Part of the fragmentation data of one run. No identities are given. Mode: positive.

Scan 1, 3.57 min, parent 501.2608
mass/charge: 89.0589, 111.0440, 133.0847, 217.1048, 261.1304, 305.1558, 349.1836, 393.2061, 476.2424, 498.2514, 498.7530, 499.2552, 499.7592, 501.2593
Intensity: 5.39, 3.02, 3.72, 4.90, 3.77, 3.15, 5.33, 4.10, 3.01, 23.08, 11.08, 4.68, 2.50, 100.00

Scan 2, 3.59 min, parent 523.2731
mass/charge: 89.0587, 111.0428, 120.0796, 133.0855, 166.0869, 177.1128, 180.0999, 261.1304, 349.1876, 393.2078, 520.2638, 520.7695, 521.2620, 523.2728
Intensity: 6.35, 3.08, 2.72, 6.57, 2.85, 5.00, 4.14, 4.83, 2.67, 7.04, 15.81, 8.53, 4.13, 100.00

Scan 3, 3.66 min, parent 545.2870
mass/charge: 89.0594, 133.0847, 173.0777, 217.1046, 261.1300, 305.1568, 349.1832, 393.2089, 437.2382, 520.2621, 542.2775, 542.7783, 543.2790, 545.2856
Intensity: 2.94, 3.98, 1.27, 1.71, 1.82, 1.42, 2.14, 2.35, 1.43, 1.65, 13.24, 9.33, 3.90, 100.00

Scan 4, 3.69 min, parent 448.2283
mass/charge: 99.0430, 120.0783, 126.0902, 145.1325, 152.0535, 180.0460, 180.1006, 181.0495, 181.1014, 182.0451, 198.0593, 391.1920, 445.2124, 448.2281
Intensity: 6.48, 7.07, 9.63, 9.93, 8.83, 25.02, 35.08, 20.10, 9.17, 16.28, 10.43, 7.95, 6.52, 100.00

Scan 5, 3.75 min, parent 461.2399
mass/charge: 157.0596, 180.1007, 181.1043
Intensity: 11.13, 100.00, 13.00

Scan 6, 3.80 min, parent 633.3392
mass/charge: 89.0592, 133.0849, 343.1652, 344.1729, 345.1769, 349.1843, 393.2096, 437.2357, 469.2563, 512.2391, 630.3315, 630.8308, 631.3311, 633.3391
Intensity: 2.58, 3.64, 17.30, 37.74, 4.84, 2.14, 2.29, 2.39, 8.09, 5.78, 12.16, 6.56, 3.73, 100.00

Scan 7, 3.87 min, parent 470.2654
mass/charge: 126.0906, 166.0857, 180.1009, 285.1594, 344.1734, 345.1806, 346.1838, 470.2647
Intensity: 5.13, 16.63, 5.76, 7.39, 11.20, 100.00, 23.28, 43.58

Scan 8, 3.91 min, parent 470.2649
mass/charge: 126.0903, 166.0852, 180.1014, 285.1602, 344.1744, 345.1807, 346.1844, 468.3059, 470.2659
Intensity: 6.45, 9.36, 5.81, 4.16, 6.54, 100.00, 20.06, 5.84, 54.59

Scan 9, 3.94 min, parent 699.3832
mass/charge: 89.0588, 133.0849, 177.1110, 261.1307, 305.1571, 349.1826, 393.2095, 437.2362, 481.2603, 696.3704, 696.8728, 697.3718, 697.8747, 699.3785
Intensity: 3.27, 5.45, 1.88, 1.13, 1.55, 1.42, 1.49, 2.01, 1.51, 10.72, 7.20, 4.81, 1.43, 100.00

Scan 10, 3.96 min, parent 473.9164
mass/charge: 89.0596, 133.0853, 180.1004, 191.1024, 233.0686, 277.0928, 287.1386, 305.1568, 349.1845, 393.2094, 437.2344, 471.9108, 472.2444, 473.9134
Intensity: 27.32, 19.23, 68.41, 15.30, 21.34, 20.97, 15.88, 12.89, 24.18, 41.58, 39.33, 26.73, 38.09, 100.00

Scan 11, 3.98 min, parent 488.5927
mass/charge: 89.0593, 133.0854, 173.0754, 180.0997, 261.1325, 345.1432, 346.1428, 349.1822, 393.2109, 437.2364, 481.2619, 486.5850, 486.9165, 488.5902
Intensity: 15.69, 17.46, 7.24, 16.39, 6.68, 29.61, 10.50, 12.66, 26.78, 20.54, 29.42, 30.54, 30.13, 100.00

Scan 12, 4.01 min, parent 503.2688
mass/charge: 89.0594, 133.0850, 177.1110, 180.1008, 202.0647, 305.1558, 349.1829, 361.1370, 393.2100, 437.2348, 481.2632, 501.2604, 501.5937, 503.2660
Intensity: 19.43, 13.57, 11.09, 16.93, 14.01, 14.09, 15.80, 9.59, 18.69, 24.38, 24.21, 29.32, 21.26, 100.00

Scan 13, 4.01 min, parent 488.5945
mass/charge: 89.0593, 133.0845, 177.1105, 180.1012, 206.1154, 305.1564, 345.1435, 346.1462, 349.1801, 393.2103, 437.2355, 481.2604, 486.9199, 488.5906
Intensity: 26.03, 30.98, 14.01, 48.51, 16.49, 25.32, 100.00, 30.37, 27.05, 34.23, 48.85, 40.31, 15.04, 49.49

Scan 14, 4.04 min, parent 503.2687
mass/charge: 89.0589, 133.0856, 152.0710, 166.0868, 180.1007, 194.0800, 305.1556, 349.1810, 393.2077, 437.2350, 481.2659, 501.2613, 501.5934, 503.2655
Intensity: 28.12, 19.65, 17.32, 26.49, 30.64, 32.76, 19.21, 18.46, 46.07, 40.23, 39.16, 26.86, 27.25, 100.00

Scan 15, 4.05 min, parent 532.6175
mass/charge: 89.0585, 133.0848, 175.1224, 180.1016, 239.1015, 305.1562, 349.1833, 393.2043, 437.2372, 481.2686, 525.2894, 530.6121, 530.9436, 532.6165
Intensity: 24.48, 29.77, 25.38, 40.52, 53.98, 16.04, 28.59, 34.94, 32.76, 29.03, 28.49, 23.86, 27.23, 100.00

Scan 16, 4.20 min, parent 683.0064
mass/charge: 81.0332, 180.1011, 273.0172, 274.0217, 309.0074, 352.9966, 353.9993, 354.9951, 355.9981, 371.0076
Intensity: 14.71, 4.60, 8.39, 5.20, 13.28, 100.00, 13.92, 33.11, 5.55, 14.58

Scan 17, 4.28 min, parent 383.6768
mass/charge: 107.0480, 123.0565, 126.0906, 169.0610, 285.1628, 304.1255, 344.1706, 345.1769, 360.6682, 368.6690, 370.1780, 374.6704, 375.1679, 383.6758
Intensity: 11.04, 31.27, 12.35, 17.53, 14.43, 11.25, 15.45, 21.40, 14.28, 18.23, 12.98, 50.63, 16.91, 100.00

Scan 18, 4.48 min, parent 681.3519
mass/charge: 192.1010, 194.1160, 204.1011, 220.0956, 264.0849, 266.1017, 301.1551, 303.1690, 317.1855, 319.2002, 327.1685, 343.1659, 389.1706, 391.1844
Intensity: 100.00, 20.94, 13.43, 12.40, 17.47, 54.44, 48.49, 17.74, 22.45, 12.50, 12.31, 19.81, 25.95, 13.00

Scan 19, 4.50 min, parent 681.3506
mass/charge: 166.0848, 192.1013, 194.1155, 204.1027, 220.0975, 264.0849, 266.1024, 268.1171, 301.1546, 303.1693, 317.1854, 327.1716, 343.1645, 389.1684
Intensity: 16.36, 100.00, 19.01, 13.64, 16.37, 14.94, 51.56, 14.16, 39.79, 30.10, 20.61, 13.68, 18.81, 21.40

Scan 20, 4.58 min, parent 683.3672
mass/charge: 192.1013, 194.1168, 204.1010, 220.0959, 264.0872, 266.1018, 267.1043, 303.1700, 304.1734, 317.1847, 319.2014, 344.1730, 389.1705, 391.1848
Intensity: 36.30, 39.09, 21.98, 15.53, 9.25, 100.00, 12.35, 37.11, 7.40, 9.03, 19.76, 6.95, 10.22, 13.85

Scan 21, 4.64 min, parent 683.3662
mass/charge: 168.1012, 192.1012, 194.1169, 204.1010, 220.0962, 266.1019, 267.1052, 293.1864, 301.1534, 303.1711, 317.1853, 319.2015, 389.1698, 391.1862
Intensity: 5.87, 28.64, 29.13, 11.72, 14.77, 100.00, 16.06, 5.80, 14.18, 20.12, 6.32, 20.37, 7.32, 14.64

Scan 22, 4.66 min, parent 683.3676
mass/charge: 126.0899, 192.1004, 194.1171, 195.1197, 204.0996, 220.0951, 266.1019, 267.1050, 293.1863, 301.1543, 303.1710, 304.1744, 319.2025, 391.1855
Intensity: 4.65, 13.04, 35.01, 6.26, 15.30, 8.04, 100.00, 14.58, 4.35, 7.42, 16.20, 6.37, 19.84, 15.93

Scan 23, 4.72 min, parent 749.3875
mass/charge: 180.1008, 288.1390, 332.1254, 333.1364, 481.2112, 499.2227, 500.2254, 501.2259, 606.2968, 607.2881, 624.3034, 625.3083, 626.3113, 749.3894
Intensity: 4.94, 7.23, 39.82, 6.73, 8.51, 47.19, 10.30, 5.86, 10.42, 5.74, 70.51, 21.86, 9.16, 100.00

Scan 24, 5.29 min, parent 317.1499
mass/charge: 80.0492, 138.0911, 145.0987, 180.1000, 181.1032, 187.1479, 204.0327, 206.0475, 218.1882, 219.1927, 222.0421, 224.0645, 283.2385, 297.1551
Intensity: 61.72, 16.26, 11.01, 100.00, 24.58, 13.57, 44.82, 32.91, 36.35, 11.52, 31.49, 9.86, 13.06, 10.24

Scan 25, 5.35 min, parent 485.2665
mass/charge: 162.1110, 163.1138, 324.1606, 426.1918
Intensity: 100.00, 10.02, 4.71, 12.10

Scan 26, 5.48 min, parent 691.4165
mass/charge: 191.1028, 192.1054, 301.1398, 302.1406, 673.4100, 691.4174
Intensity: 94.04, 12.14, 100.00, 16.99, 5.24, 97.75

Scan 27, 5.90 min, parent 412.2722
mass/charge: 95.0835, 121.0999, 135.1155, 147.1148, 161.1305, 175.1459, 215.1770, 221.1527, 247.1686, 261.1833, 339.2658, 357.2775, 358.2791, 395.2234
Intensity: 9.19, 10.09, 15.42, 10.61, 11.83, 9.15, 15.53, 8.39, 12.96, 8.95, 8.64, 100.00, 17.44, 24.73

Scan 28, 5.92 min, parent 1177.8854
mass/charge: 339.2671, 357.2776, 358.2810, 375.2879, 376.2916, 785.5911, 786.5951
Intensity: 6.14, 100.00, 26.07, 15.52, 4.09, 9.87, 5.33

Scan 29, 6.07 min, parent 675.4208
mass/charge: 191.1025, 192.1052, 301.1400, 302.1428, 675.4222
Intensity: 100.00, 9.25, 76.22, 13.16, 83.59

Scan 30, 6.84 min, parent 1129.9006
mass/charge: 323.2722, 341.2827, 359.2931, 360.2964
Intensity: 5.05, 14.65, 100.00, 26.51

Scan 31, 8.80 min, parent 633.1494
mass/charge: 223.0634, 285.0076, 329.2413, 333.1171, 345.1180, 355.0708, 356.0754, 357.0678, 358.0710, 371.1022, 629.4745, 630.4756, 631.4789, 633.1475
Intensity: 1.90, 1.65, 2.65, 2.72, 2.23, 3.32, 1.50, 3.44, 1.80, 2.34, 1.71, 6.85, 1.97, 100.00

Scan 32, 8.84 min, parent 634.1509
mass/charge: 333.1164, 334.1212, 345.1167, 346.1208, 634.1519
Intensity: 100.00, 16.27, 45.39, 9.57, 27.91

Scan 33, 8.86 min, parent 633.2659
mass/charge: 333.1175, 334.1178, 345.1172, 346.1244, 409.3263
Intensity: 100.00, 18.98, 41.26, 5.07, 8.53

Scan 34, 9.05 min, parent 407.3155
mass/charge: 183.0656, 184.0732, 185.0811, 197.0822, 211.1021, 267.1589, 405.2575, 407.3159
Intensity: 3.67, 8.22, 3.76, 10.49, 3.11, 2.57, 3.50, 100.00

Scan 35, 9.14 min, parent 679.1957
mass/charge: 142.9373, 164.9196, 264.8446, 511.2804, 538.5210
Intensity: 100.00, 13.61, 8.98, 10.54, 11.15

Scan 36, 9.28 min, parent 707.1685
mass/charge: 223.0639, 266.9950, 268.9952, 281.0464, 282.0469, 285.0133, 299.0605, 355.0693, 356.0722, 357.0638, 358.0663, 401.2959, 427.3174, 707.1669
Intensity: 1.96, 1.64, 1.14, 1.14, 1.22, 1.53, 2.05, 2.67, 5.38, 3.01, 1.32, 1.76, 3.75, 100.00

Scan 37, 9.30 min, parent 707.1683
mass/charge: 73.0481, 184.8864, 223.0649, 264.9310, 281.0513, 341.0171, 355.0721, 356.0655, 357.0620, 361.0280, 371.1006, 401.2977, 427.3140, 707.1676
Intensity: 3.38, 6.58, 4.43, 2.71, 3.35, 3.26, 3.38, 3.78, 6.30, 2.55, 2.58, 3.11, 8.21, 100.00

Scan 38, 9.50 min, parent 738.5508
mass/charge: 415.3153, 738.5495
Intensity: 7.15, 100.00

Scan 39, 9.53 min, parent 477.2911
mass/charge: 147.1143, 177.0089, 184.8875, 253.0409, 254.0479, 271.0537, 307.1100, 309.1033, 310.1089, 327.1140, 363.1747, 365.1624, 366.1644, 415.3135
Intensity: 9.16, 5.31, 6.59, 100.00, 15.75, 4.78, 9.74, 79.49, 9.86, 8.92, 4.90, 30.83, 9.68, 10.03

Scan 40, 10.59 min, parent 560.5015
mass/charge: 80.9493, 252.2660, 264.2674, 282.2815, 499.3671, 560.5040
Intensity: 2.01, 2.60, 7.92, 2.85, 3.18, 100.00

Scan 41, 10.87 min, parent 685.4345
mass/charge: 685.4345
Intensity: 100.00

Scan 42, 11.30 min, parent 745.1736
mass/charge: 216.9205, 226.9486, 559.5168, 745.1759
Intensity: 8.73, 8.56, 5.14, 100.00

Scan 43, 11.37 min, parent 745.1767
mass/charge: 216.9192, 226.9487, 745.1786
Intensity: 5.68, 10.04, 100.00

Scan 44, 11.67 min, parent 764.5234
mass/charge: 216.9189, 226.9495, 764.5233
Intensity: 4.59, 20.07, 100.00

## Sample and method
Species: Homo sapiens
Mass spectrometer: maXis
Preparation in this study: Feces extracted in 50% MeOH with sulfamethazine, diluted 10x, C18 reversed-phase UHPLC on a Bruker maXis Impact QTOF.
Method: C18 RP-UHPLC, Bruker maXis Impact
Extract: 50% methanol
Material: feces
Clinical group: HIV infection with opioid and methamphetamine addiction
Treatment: no buffer
Data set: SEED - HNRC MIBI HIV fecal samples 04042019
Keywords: CMI, SEED, HIV, fecal, Human
